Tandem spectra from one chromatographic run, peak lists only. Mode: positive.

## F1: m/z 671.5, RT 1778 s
#m/z,intensity
224.7,0.021
277.5,0.022
291.2,0.027
301.0,0.079
319.2,0.797
320.4,0.022
325.4,0.036
333.5,0.026
374.0,0.025
375.1,1.000
375.7,0.022
393.3,0.340
395.3,0.041
408.9,0.021
424.0,0.030
431.2,0.025
499.0,0.020
509.3,0.038
517.1,0.032
525.7,0.032
534.7,0.062
545.7,0.023
555.0,0.025
572.6,0.028
573.5,0.044
580.4,0.026
598.9,0.045
610.5,0.036
611.5,0.031
614.0,0.028
615.5,0.023
632.9,0.047
653.6,0.106
671.5,0.407

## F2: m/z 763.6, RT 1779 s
#m/z,intensity
235.1,0.025
237.2,0.026
313.2,0.052
357.6,0.020
379.2,0.021
393.3,0.587
394.2,1.000
510.4,0.039
575.1,0.060
584.4,0.036
600.8,0.039
603.0,0.042
642.4,0.035
644.6,0.076
655.7,0.041
657.6,0.085
682.7,0.031
696.6,0.030
703.6,0.051
704.4,0.178
718.6,0.035
721.4,0.036
742.6,0.023
746.4,0.113

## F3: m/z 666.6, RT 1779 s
#m/z,intensity
257.2,0.115
381.1,0.058
394.7,0.060
400.1,0.074
403.0,0.068
419.2,0.090
431.2,0.077
447.0,0.061
470.9,0.066
481.0,0.111
487.3,0.118
488.2,0.168
509.2,0.093
517.4,0.127
520.4,0.131
531.2,0.193
545.4,0.062
546.4,0.248
547.1,0.160
549.2,0.152
550.8,0.278
551.5,0.158
560.3,0.084
605.6,0.311
606.4,0.665
607.4,1.000
608.2,0.154
611.1,0.058
620.1,0.060
622.0,0.063
628.2,0.097
631.5,0.784
637.9,0.121
648.5,0.212
649.5,0.255
666.3,0.421

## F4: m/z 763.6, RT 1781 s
#m/z,intensity
262.1,0.033
292.9,0.034
394.4,0.193
395.2,0.195
433.0,0.033
448.4,0.065
451.3,0.054
457.1,0.026
465.4,0.035
479.0,0.026
488.0,0.030
490.8,0.025
508.2,0.047
537.3,0.035
561.1,0.077
577.7,0.033
603.6,0.051
604.7,0.098
624.1,0.025
631.6,0.042
641.1,0.040
645.3,0.218
656.3,0.189
658.8,0.040
659.3,0.031
704.7,0.102
705.3,1.000
707.5,0.029
712.2,0.037
719.6,0.071
720.3,0.061
725.6,0.038
729.7,0.087
733.6,0.108
747.3,0.151
748.2,0.090

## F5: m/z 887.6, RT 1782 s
#m/z,intensity
393.4,0.015
517.6,0.038
546.4,0.019
587.6,0.032
598.4,0.038
604.4,0.011
614.8,0.040
615.8,0.036
646.1,0.010
682.8,0.011
718.7,0.062
727.0,0.056
748.9,0.021
750.6,0.060
751.1,0.027
784.9,0.015
804.8,0.037
809.1,0.032
819.1,0.012
819.7,0.017
827.4,0.029
830.3,0.009
841.5,0.008
842.7,0.029
886.0,0.072
887.6,1.000

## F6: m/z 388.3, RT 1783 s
#m/z,intensity
141.0,0.051
155.0,0.071
169.2,0.030
221.2,0.090
221.8,0.071
223.2,0.096
240.4,0.022
252.8,0.039
254.1,0.031
258.8,0.041
260.0,0.087
261.0,0.091
262.0,0.030
265.1,0.106
270.7,0.043
273.0,0.067
275.5,0.151
285.3,0.038
289.3,0.033
296.5,0.061
305.1,0.047
306.3,0.066
318.0,0.058
328.2,0.032
329.3,0.037
330.8,0.022
331.5,0.043
332.5,0.028
342.2,0.069
344.4,0.057
346.6,0.086
348.3,0.095
358.6,0.018
370.4,0.190
371.0,0.186
388.3,1.000

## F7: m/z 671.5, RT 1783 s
#m/z,intensity
300.3,0.036
304.8,0.024
307.3,0.032
319.3,0.986
320.2,0.081
335.3,0.065
361.0,0.037
374.4,0.023
375.3,1.000
376.3,0.442
393.4,0.073
394.3,0.069
415.4,0.029
418.5,0.037
475.5,0.020
485.1,0.046
510.3,0.045
523.3,0.073
536.7,0.048
571.5,0.049
590.3,0.068
600.2,0.035
603.6,0.022
612.2,0.025
619.3,0.036
628.5,0.024
629.3,0.033
636.7,0.079
637.5,0.035
641.6,0.022
642.2,0.032
654.6,0.063
655.5,0.046
663.4,0.066
671.5,0.394

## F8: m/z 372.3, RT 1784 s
#m/z,intensity
110.9,0.119
128.9,0.562
129.9,0.164
132.9,0.029
146.9,0.954
148.0,0.320
149.0,0.031
240.5,0.088
241.0,0.377
241.6,0.157
242.2,0.287
256.8,0.097
259.0,1.000
260.0,0.965
267.9,0.034
280.0,0.029
283.2,0.043
284.1,0.031
290.3,0.279
299.1,0.035
303.5,0.245
304.4,0.077
305.1,0.062
306.4,0.051
314.4,0.031
323.2,0.039
327.2,0.034
328.4,0.064
330.4,0.075
337.2,0.055
345.1,0.041
353.5,0.036
354.3,0.098
355.1,0.093
356.0,0.079
372.4,0.805

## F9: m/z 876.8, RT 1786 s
#m/z,intensity
395.1,0.025
577.4,0.408
578.2,0.106
579.0,0.064
581.3,0.057
595.9,0.021
599.4,0.028
603.5,0.171
604.7,0.098
637.4,0.089
639.5,0.063
656.5,0.029
673.1,0.033
697.5,0.321
704.0,0.049
709.3,0.078
715.3,0.073
757.5,0.329
759.4,0.068
761.8,0.041
779.1,0.028
804.0,0.023
817.1,0.555
817.7,1.000
822.3,0.056
859.7,0.112
876.8,0.258

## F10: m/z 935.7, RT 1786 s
#m/z,intensity
553.1,0.007
624.5,0.008
639.3,0.021
653.5,0.006
654.5,0.008
663.2,0.010
672.8,0.014
755.4,0.012
815.4,0.025
867.3,0.023
875.3,0.144
918.5,0.009
935.7,1.000

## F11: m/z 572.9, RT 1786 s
#m/z,intensity
291.3,0.033
317.0,0.277
317.9,0.157
318.9,1.000
436.8,0.067
504.6,0.029
508.1,0.038
513.3,0.057
514.6,0.052
526.2,0.024
528.6,0.025
530.5,0.023
536.8,0.038
554.1,0.043
555.3,0.055
573.2,0.058

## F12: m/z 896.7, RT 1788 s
#m/z,intensity
319.2,0.090
505.4,0.008
604.2,0.006
609.9,0.005
613.5,0.101
615.5,0.013
639.4,0.239
760.7,0.014
780.7,0.013
782.5,0.017
792.3,0.008
828.5,0.010
836.3,0.021
849.7,0.014
860.5,0.015
896.7,1.000

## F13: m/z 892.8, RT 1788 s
#m/z,intensity
466.3,0.133
517.9,0.074
558.5,0.068
575.7,0.087
622.7,0.180
642.4,0.038
730.2,0.143
756.5,0.112
772.2,0.194
808.7,0.024
832.4,1.000
848.3,0.123
856.9,0.065
857.9,0.045
874.3,0.104

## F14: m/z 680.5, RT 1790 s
#m/z,intensity
285.2,0.068
309.3,0.122
317.2,0.051
343.3,0.192
362.4,0.057
367.1,0.085
446.2,0.151
469.5,0.226
477.3,0.084
484.4,0.075
512.3,0.106
528.5,0.502
548.4,0.068
561.2,0.119
562.3,0.049
568.2,0.024
574.5,0.030
587.4,0.127
598.4,0.079
612.3,0.041
615.0,0.210
620.4,0.759
621.3,0.240
627.6,0.080
648.1,0.041
653.6,0.125
662.6,0.199
663.4,1.000
665.9,0.058
680.5,0.286

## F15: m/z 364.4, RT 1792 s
#m/z,intensity
109.1,0.039
135.0,0.070
142.2,0.029
149.2,0.106
163.1,0.035
168.2,0.047
170.2,0.031
182.2,0.069
185.3,0.031
195.3,0.046
196.1,0.261
210.2,0.123
224.3,0.231
238.2,0.046
242.8,0.036
247.2,0.514
248.3,0.034
252.3,0.141
264.2,0.030
265.1,0.180
266.2,0.132
269.2,0.064
273.3,0.031
280.2,0.146
280.8,0.044
282.2,0.706
294.2,0.161
295.1,0.037
296.2,0.036
308.3,0.144
322.4,0.038
322.9,0.029
346.3,0.098
347.1,0.072
350.1,0.030
364.3,1.000

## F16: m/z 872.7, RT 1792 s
#m/z,intensity
291.4,0.012
319.5,0.023
321.3,0.052
463.7,0.051
527.5,0.014
570.6,0.042
589.9,0.010
594.1,0.042
601.4,0.013
614.5,0.075
615.5,0.414
616.8,0.016
639.2,0.010
651.5,0.032
675.4,0.025
694.0,0.088
694.5,0.010
720.4,0.029
735.3,0.068
736.1,0.026
751.1,0.018
754.6,0.022
766.1,0.041
770.6,0.013
772.4,0.009
806.3,0.021
812.6,0.053
814.6,0.032
819.0,0.015
852.4,0.053
854.5,0.027
872.6,1.000

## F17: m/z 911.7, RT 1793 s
#m/z,intensity
411.7,0.007
451.6,0.010
540.6,0.017
591.2,0.008
598.4,0.027
603.4,0.012
604.4,0.005
613.6,0.118
614.4,0.119
615.6,0.022
616.5,0.021
641.8,0.027
653.7,0.035
654.4,0.059
655.6,0.043
687.0,0.006
755.3,0.021
795.5,0.007
834.5,0.008
837.2,0.012
851.1,0.010
851.6,0.023
893.6,0.012
911.7,1.000

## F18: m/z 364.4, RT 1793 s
#m/z,intensity
111.1,0.044
121.0,0.040
125.0,0.028
126.1,0.050
128.1,0.055
135.1,0.108
149.0,0.081
151.3,0.039
163.0,0.053
168.2,0.060
169.1,0.033
177.0,0.067
182.2,0.045
191.1,0.031
196.2,0.190
207.2,0.033
210.2,0.180
211.1,0.031
224.3,0.207
238.2,0.145
247.3,0.343
248.4,0.041
252.1,0.062
265.2,0.130
266.3,0.122
267.3,0.034
280.3,0.102
282.3,1.000
283.3,0.170
284.3,0.124
294.3,0.086
307.9,0.031
308.4,0.067
324.2,0.047
347.2,0.057
364.4,0.368

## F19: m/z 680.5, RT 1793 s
#m/z,intensity
204.4,0.394
229.2,0.184
315.5,0.098
365.1,0.101
404.5,0.175
408.9,0.246
441.4,0.120
442.2,0.217
465.3,0.149
495.0,0.250
500.4,0.125
501.1,0.122
503.3,0.121
511.3,0.150
518.6,0.388
519.1,0.224
527.7,0.424
545.3,0.145
545.8,0.105
562.7,0.117
577.2,0.099
600.1,0.107
613.8,0.198
617.1,0.158
621.3,1.000
622.5,0.204
625.0,0.143
635.3,0.246
635.8,0.192
646.4,0.197
653.6,0.244
662.6,0.235
663.4,0.467
664.0,0.375
664.6,0.450
680.1,0.228

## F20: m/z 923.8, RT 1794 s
#m/z,intensity
266.9,0.021
319.2,0.342
355.1,0.023
429.2,0.021
444.9,0.026
502.8,0.030
594.4,0.082
603.5,0.033
625.5,0.028
627.4,0.135
633.0,0.027
639.1,0.054
639.6,1.000
640.4,0.168
641.6,0.482
642.4,0.077
651.6,0.031
652.1,0.022
652.7,0.044
667.8,0.030
703.9,0.028
720.0,0.107
785.7,0.074
787.7,0.049
788.7,0.069
796.7,0.033
804.3,0.094
806.1,0.046
864.5,0.608
866.4,0.029
874.4,0.027
896.7,0.142
906.5,0.043
924.0,0.118

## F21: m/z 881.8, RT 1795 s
#m/z,intensity
357.3,0.065
486.6,0.122
511.6,0.064
577.8,0.086
580.2,0.069
596.4,0.046
599.6,0.839
600.5,0.031
603.4,0.262
605.6,0.023
610.5,0.035
613.5,0.043
624.6,0.060
625.5,1.000
692.2,0.071
720.1,0.021
731.9,0.046
735.2,0.087
746.8,0.042
774.3,0.041
808.4,0.083
814.6,0.130
822.4,0.177
836.0,0.295
837.7,0.061
864.4,0.025
865.0,0.021
881.6,0.107

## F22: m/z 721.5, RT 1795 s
#m/z,intensity
230.9,0.119
393.3,0.037
421.3,0.035
459.3,0.033
467.2,0.053
498.8,0.028
531.0,0.049
554.7,0.021
559.1,0.033
565.3,0.050
573.5,0.078
575.4,0.074
585.2,0.083
589.2,0.032
595.9,0.023
601.3,0.253
652.9,0.103
661.4,1.000
663.3,0.111
664.2,0.043
669.9,0.049
674.6,0.048
677.1,0.027
685.6,0.121
704.3,0.068

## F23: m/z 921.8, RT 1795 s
#m/z,intensity
319.3,0.005
358.9,0.006
505.2,0.008
605.5,0.007
621.7,0.023
635.0,0.008
638.9,0.017
639.6,0.028
640.3,0.009
651.7,0.013
681.5,0.015
719.4,0.007
748.9,0.006
763.5,0.015
794.9,0.028
801.6,0.039
816.7,0.007
820.9,0.015
847.6,0.013
861.4,0.240
877.4,0.007
878.2,0.011
902.6,0.012
903.7,0.027
921.7,1.000

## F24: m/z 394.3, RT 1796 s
#m/z,intensity
175.2,0.013
177.0,0.023
179.0,0.013
194.3,0.020
200.1,0.025
209.0,0.011
216.2,0.027
226.4,0.019
230.1,0.017
256.9,0.017
258.2,0.015
261.3,0.033
267.0,0.052
278.9,0.018
281.3,0.332
282.2,0.516
299.7,0.032
307.2,0.012
311.1,0.023
312.3,0.012
319.8,0.045
323.2,0.026
335.2,0.017
336.3,0.024
346.4,0.018
349.4,0.034
352.2,0.027
353.2,0.024
375.1,0.015
376.2,0.070
377.1,0.012
394.3,1.000

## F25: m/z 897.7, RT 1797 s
#m/z,intensity
283.2,0.034
319.2,0.469
320.5,0.071
321.2,0.168
456.5,0.119
490.9,0.021
562.3,0.034
575.5,0.059
577.3,0.119
599.5,0.112
600.3,0.062
601.6,0.046
602.6,0.046
613.6,0.147
614.7,0.198
615.6,0.546
616.5,0.229
627.7,0.092
639.6,0.135
640.5,0.044
641.5,1.000
683.4,0.028
693.9,0.023
698.5,0.048
761.5,0.132
768.5,0.032
770.8,0.041
782.5,0.082
793.1,0.063
838.2,0.189
840.2,0.113
852.1,0.097
853.8,0.029
880.5,0.091

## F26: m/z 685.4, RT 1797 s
#m/z,intensity
276.9,0.424
289.5,0.577
302.1,0.165
319.4,0.312
320.3,0.434
333.1,0.220
335.5,0.210
348.2,0.241
351.9,0.375
374.5,0.262
391.1,0.225
429.2,0.312
431.2,0.348
451.1,0.284
481.3,0.322
482.3,0.170
509.4,0.286
514.6,0.205
521.2,0.166
525.2,0.466
531.1,0.161
533.1,0.176
581.7,0.200
602.5,0.413
605.4,0.359
615.4,0.436
618.8,0.319
627.3,0.657
634.3,0.167
641.2,1.000
643.4,0.311
658.7,0.316
659.6,0.365
668.6,0.870
669.4,0.408
672.3,0.375

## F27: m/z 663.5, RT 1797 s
#m/z,intensity
463.4,0.021
496.4,0.037
522.3,0.022
530.2,0.022
551.4,0.178
552.3,0.346
589.8,0.033
603.6,0.037
604.4,0.032
605.5,0.084
607.3,0.398
608.3,1.000
628.2,0.031
663.5,0.029

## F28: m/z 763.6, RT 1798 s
#m/z,intensity
391.2,0.033
393.3,1.000
423.5,0.026
475.3,0.074
491.5,0.053
497.0,0.060
521.4,0.054
573.0,0.035
590.3,0.024
598.3,0.049
602.7,0.042
617.7,0.055
623.5,0.033
627.0,0.091
632.4,0.041
643.2,0.152
643.8,0.047
647.8,0.079
656.4,0.092
663.1,0.050
678.4,0.040
695.1,0.052
699.4,0.022
703.4,0.123
707.9,0.028
709.5,0.064
710.3,0.030
728.3,0.046
729.6,0.027
745.5,0.108
763.8,0.070

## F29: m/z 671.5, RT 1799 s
#m/z,intensity
319.2,0.554
322.3,0.023
352.0,0.031
353.3,0.020
375.4,1.000
376.3,0.036
391.2,0.025
400.0,0.021
414.5,0.021
442.8,0.032
443.4,0.025
487.0,0.022
498.2,0.025
534.4,0.038
551.2,0.027
559.1,0.035
588.2,0.048
600.4,0.022
602.4,0.073
612.2,0.046
613.1,0.071
625.5,0.055
644.7,0.053
671.5,0.370

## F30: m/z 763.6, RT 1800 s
#m/z,intensity
247.6,0.068
350.6,0.093
393.3,1.000
394.4,0.819
454.1,0.179
458.9,0.056
480.5,0.413
491.3,0.157
509.6,0.053
522.5,0.065
530.5,0.100
550.3,0.122
560.1,0.101
586.2,0.129
590.8,0.077
598.3,0.397
600.9,0.275
601.9,0.205
603.1,0.568
604.6,0.352
605.3,0.144
627.6,0.229
628.4,0.187
644.4,0.068
647.3,0.268
654.9,0.271
656.8,0.056
679.7,0.214
690.9,0.214
696.9,0.367
704.5,0.669
705.3,0.200
711.3,0.104
715.9,0.060
720.1,0.104
756.4,0.155

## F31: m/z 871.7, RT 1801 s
#m/z,intensity
319.3,0.011
320.1,0.024
490.2,0.030
514.8,0.008
515.5,0.019
582.0,0.007
587.4,0.011
593.4,0.013
600.8,0.018
613.3,0.007
614.5,0.118
615.6,0.012
703.4,0.017
802.9,0.008
809.7,0.008
811.5,0.015
813.4,0.035
835.1,0.019
871.7,1.000

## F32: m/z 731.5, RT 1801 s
#m/z,intensity
262.1,0.205
341.5,0.104
361.4,0.170
363.4,0.153
367.3,0.273
380.2,0.166
393.4,0.364
429.3,0.185
458.6,0.234
461.5,0.251
474.4,0.125
485.5,0.245
523.2,0.123
541.6,0.258
547.2,0.229
558.6,0.145
564.0,0.102
573.2,0.307
575.9,0.156
583.0,0.145
594.8,0.270
595.9,0.166
600.4,0.266
603.6,0.160
604.9,0.191
613.5,0.129
615.4,0.329
646.0,0.236
651.7,0.288
662.9,1.000
671.5,0.817
673.1,0.495
684.9,0.343
687.3,0.770
721.7,0.543
731.4,0.608

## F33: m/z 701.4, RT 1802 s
#m/z,intensity
199.3,0.023
290.9,0.024
325.1,0.040
362.1,0.032
365.6,0.027
378.5,0.093
389.2,0.037
405.6,0.024
407.4,0.040
453.3,0.110
464.2,0.018
473.3,0.064
477.7,0.018
490.8,0.026
502.5,0.021
503.1,0.015
541.6,0.058
546.9,0.017
553.0,0.019
555.6,0.048
564.8,0.043
571.5,0.043
581.4,0.032
583.3,0.023
588.4,0.023
591.4,0.043
619.5,0.033
641.3,0.263
643.5,0.055
656.7,0.075
657.3,0.031
665.1,0.038
668.8,0.055
673.6,0.047
683.3,0.107
701.5,1.000

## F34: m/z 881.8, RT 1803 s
#m/z,intensity
248.2,0.062
307.2,0.148
465.4,0.028
475.1,0.065
490.7,0.061
527.2,0.032
577.5,0.104
578.3,0.042
585.6,0.046
587.5,0.027
599.7,0.270
600.3,0.423
600.8,0.163
601.8,0.030
603.9,0.041
604.8,0.045
613.7,0.039
616.7,0.072
625.2,0.098
626.6,1.000
627.6,0.077
655.1,0.150
666.3,0.023
703.5,0.098
707.6,0.047
716.1,0.056
751.5,0.064
782.6,0.152
799.8,0.201
823.1,0.100
825.0,0.082
836.8,0.059
839.6,0.206
841.6,0.245
865.6,0.035

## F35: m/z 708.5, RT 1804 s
#m/z,intensity
296.2,0.034
393.5,0.029
469.9,0.026
493.4,0.021
547.9,0.029
551.7,0.021
607.3,0.218
624.7,0.023
626.1,0.032
640.5,0.069
648.4,0.116
663.3,1.000
663.9,0.040
664.9,0.035
690.5,0.021

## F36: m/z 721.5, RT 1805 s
#m/z,intensity
288.0,0.022
343.1,0.023
350.2,0.024
356.9,0.051
394.0,0.026
415.8,0.137
467.1,0.234
488.5,0.140
527.9,0.046
556.2,0.132
560.1,0.083
573.3,0.075
586.9,0.047
588.4,0.063
602.7,0.105
606.7,0.078
625.5,0.034
640.4,0.179
654.3,0.048
662.4,1.000
664.6,0.066
665.7,0.092
676.0,0.134
676.8,0.118
678.6,0.046
680.5,0.051
705.5,0.319

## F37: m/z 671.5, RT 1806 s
#m/z,intensity
311.3,0.039
312.0,0.056
317.0,0.031
319.2,1.000
320.3,0.132
333.4,0.062
375.2,0.804
376.2,0.366
385.1,0.042
393.4,0.059
394.3,0.045
401.1,0.025
435.7,0.027
438.2,0.043
477.4,0.068
485.6,0.029
494.5,0.025
509.3,0.030
510.3,0.118
514.9,0.038
546.4,0.058
553.5,0.061
555.5,0.085
587.5,0.042
590.7,0.031
595.3,0.035
603.7,0.079
604.8,0.047
624.3,0.055
626.2,0.081
627.7,0.039
636.5,0.120
637.4,0.139
654.6,0.078
655.6,0.063
671.5,0.101

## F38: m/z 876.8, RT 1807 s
#m/z,intensity
339.3,0.044
445.0,0.077
491.1,0.087
516.7,0.039
575.3,0.048
577.5,0.125
578.5,0.271
579.2,0.072
585.7,0.052
603.6,0.550
621.7,0.078
676.7,0.036
691.4,0.078
697.6,0.101
708.4,0.023
740.5,0.043
741.4,0.020
757.3,0.115
761.3,0.052
775.0,0.053
797.1,0.073
805.5,0.117
808.1,0.170
808.7,0.060
817.1,0.364
817.6,1.000
824.0,0.036
847.6,0.043
850.4,0.024
859.9,0.101

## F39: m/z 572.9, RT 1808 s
#m/z,intensity
313.5,0.033
317.0,0.293
318.0,0.258
318.8,1.000
358.7,0.022
379.7,0.039
411.4,0.024
412.0,0.028
436.8,0.147
446.7,0.043
454.8,0.025
455.4,0.022
491.4,0.021
513.5,0.048
515.4,0.038
527.0,0.022
554.4,0.027
555.3,0.101
572.5,0.044

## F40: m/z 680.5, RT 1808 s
#m/z,intensity
297.7,0.259
317.0,0.224
334.6,0.379
341.2,0.225
379.4,0.256
385.6,0.211
393.2,0.266
404.0,0.225
417.9,0.212
423.5,0.264
445.6,0.437
457.9,0.188
476.3,0.184
478.8,0.455
488.6,0.206
504.0,0.220
505.0,0.378
526.1,0.236
527.3,0.309
546.9,0.213
556.4,0.567
566.5,0.230
570.4,0.269
600.5,0.580
603.1,0.484
611.4,0.387
613.2,0.896
614.8,0.542
621.3,0.973
622.4,0.948
623.1,0.183
634.3,0.183
655.7,0.301
664.2,0.440
665.1,1.000
665.7,0.472

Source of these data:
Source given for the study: sea water
Mass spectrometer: TSQ Vantage (Thermo Scientific)
Sample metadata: material: surface seawater; method: reverse phase LC, TSQ Vantage SRM, ESI; setting: coastal bay, surface water
Title: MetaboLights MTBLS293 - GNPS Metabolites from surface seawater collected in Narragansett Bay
